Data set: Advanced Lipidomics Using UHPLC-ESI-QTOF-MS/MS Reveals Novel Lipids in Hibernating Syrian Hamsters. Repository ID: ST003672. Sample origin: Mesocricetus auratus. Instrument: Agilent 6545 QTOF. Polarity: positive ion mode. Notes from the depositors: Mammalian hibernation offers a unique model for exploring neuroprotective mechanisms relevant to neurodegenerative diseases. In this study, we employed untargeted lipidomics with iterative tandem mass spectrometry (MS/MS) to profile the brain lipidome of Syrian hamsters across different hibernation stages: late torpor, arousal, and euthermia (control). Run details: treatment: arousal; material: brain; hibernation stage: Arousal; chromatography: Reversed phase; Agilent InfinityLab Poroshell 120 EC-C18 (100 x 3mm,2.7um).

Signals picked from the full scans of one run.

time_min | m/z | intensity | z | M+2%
6.60 | 241.040 | 7.1e2 | - | -
6.60 | 857.512 | 7.0e2 | - | -
6.60 | 603.510 | 5.2e2 | - | -
6.61 | 852.526 | 3.7e3 | 1 | 16
6.61 | 710.592 | 3.0e3 | 1 | -
6.61 | 934.527 | 1.1e3 | 1 | -
6.61 | 854.492 | 7.4e2 | - | -
6.61 | 1040.471 | 5.6e2 | - | -
6.63 | 808.560 | 2.9e3 | 1 | -
6.63 | 832.507 | 1.1e3 | - | -
6.63 | 385.273 | 6.6e2 | - | -
6.63 | 616.464 | 5.8e2 | - | -
6.63 | 770.614 | 5.3e2 | - | -
6.66 | 804.553 | 2.3e3 | 1 | -
6.66 | 246.928 | 5.7e2 | - | -
6.68 | 385.346 | 1.3e3 | 1 | -
6.70 | 760.496 | 1.3e3 | - | -
6.70 | 782.475 | 9.7e2 | 1 | -
6.71 | 838.539 | 1.6e3 | 1 | -
6.71 | 228.179 | 1.0e3 | - | -
6.71 | 227.024 | 5.4e2 | - | -
6.73 | 124.112 | 1.9e3 | - | -
6.73 | 728.521 | 6.5e2 | - | -
6.75 | 792.554 | 7.5e2 | 1 | -
6.78 | 833.512 | 8.3e2 | - | -
6.78 | 611.539 | 6.4e2 | - | -
6.80 | 551.503 | 1.4e3 | - | -
6.80 | 746.614 | 9.4e2 | - | -
6.80 | 171.155 | 8.7e2 | - | -
6.80 | 435.378 | 8.4e2 | - | -
6.81 | 552.506 | 8.8e2 | - | -
6.81 | 252.159 | 7.1e2 | - | -
6.83 | 762.507 | 1.2e3 | 1 | -
6.83 | 465.390 | 1.1e3 | - | -
6.85 | 234.185 | 8.5e2 | - | -
6.85 | 192.138 | 6.7e2 | - | -
6.86 | 718.537 | 1.0e3 | - | -
6.86 | 822.528 | 6.0e2 | 1 | -
6.86 | 828.550 | 5.5e2 | 1 | -
6.88 | 714.507 | 1.0e3 | 1 | -
6.88 | 110.083 | 1.0e3 | - | -
6.88 | 210.196 | 5.7e2 | - | -
6.88 | 370.387 | 5.3e2 | - | -
6.88 | 864.621 | 5.3e2 | - | -
6.90 | 230.957 | 1.1e3 | - | -
6.90 | 818.570 | 7.5e2 | 1 | -
6.90 | 803.520 | 5.4e2 | - | -
6.91 | 361.274 | 1.1e3 | - | -
6.93 | 463.316 | 9.3e2 | - | -
6.93 | 880.584 | 9.0e2 | 1 | -
6.93 | 497.466 | 6.7e2 | - | -
6.96 | 577.519 | 2.3e3 | - | -
6.98 | 856.585 | 1.2e3 | 1 | -
6.98 | 768.553 | 1.2e3 | 1 | -
6.98 | 859.529 | 7.5e2 | - | -
7.00 | 178.124 | 1.1e3 | - | -
7.00 | 651.535 | 8.8e2 | 1 | -
7.05 | 764.522 | 3.0e3 | 1 | 21
7.05 | 786.524 | 1.3e3 | 1 | -
7.05 | 543.488 | 6.2e2 | - | -
7.06 | 782.569 | 3.0e3 | 1 | 17
7.06 | 400.344 | 8.7e2 | - | -
7.06 | 361.222 | 5.3e2 | - | -
7.08 | 730.619 | 2.4e3 | 1 | 16
7.08 | 752.601 | 1.1e3 | 1 | -
7.08 | 551.504 | 9.7e2 | - | -
7.08 | 854.542 | 7.6e2 | 1 | -
7.08 | 468.488 | 7.2e2 | - | -
7.08 | 172.097 | 7.1e2 | - | -
7.08 | 210.114 | 6.9e2 | - | -
7.08 | 495.488 | 5.5e2 | - | -
7.08 | 810.571 | 5.5e2 | - | -
7.10 | 731.541 | 6.3e2 | - | -
7.10 | 211.144 | 6.1e2 | - | -
7.10 | 907.529 | 5.5e2 | - | -
7.10 | 610.577 | 5.3e2 | - | -
7.10 | 492.476 | 5.3e2 | - | -
7.11 | 838.538 | 1.9e3 | 1 | -
7.13 | 568.541 | 2.3e3 | 1 | -
7.13 | 510.487 | 7.1e2 | - | -
7.13 | 532.469 | 7.0e2 | - | -
7.13 | 329.159 | 5.4e2 | - | -
7.13 | 381.340 | 5.3e2 | - | -
7.15 | 603.534 | 2.7e3 | 1 | 11
7.16 | 885.545 | 8.9e2 | 1 | -
7.16 | 300.289 | 5.9e2 | - | -
7.16 | 372.318 | 5.6e2 | - | -
7.16 | 778.535 | 5.2e2 | - | -
7.18 | 814.540 | 1.5e3 | 1 | -
7.18 | 269.035 | 5.6e2 | - | -
7.20 | 445.376 | 1.1e3 | - | -
7.21 | 338.255 | 6.2e2 | - | -
7.21 | 641.545 | 5.8e2 | - | -
7.23 | 415.274 | 3.3e3 | 1 | -
7.23 | 814.607 | 3.0e3 | 1 | -
7.23 | 458.324 | 2.1e3 | 1 | -
7.23 | 424.340 | 2.0e3 | - | -
7.23 | 713.567 | 1.8e3 | 1 | -
7.23 | 559.431 | 6.6e2 | - | -
7.23 | 1039.521 | 6.3e2 | - | -
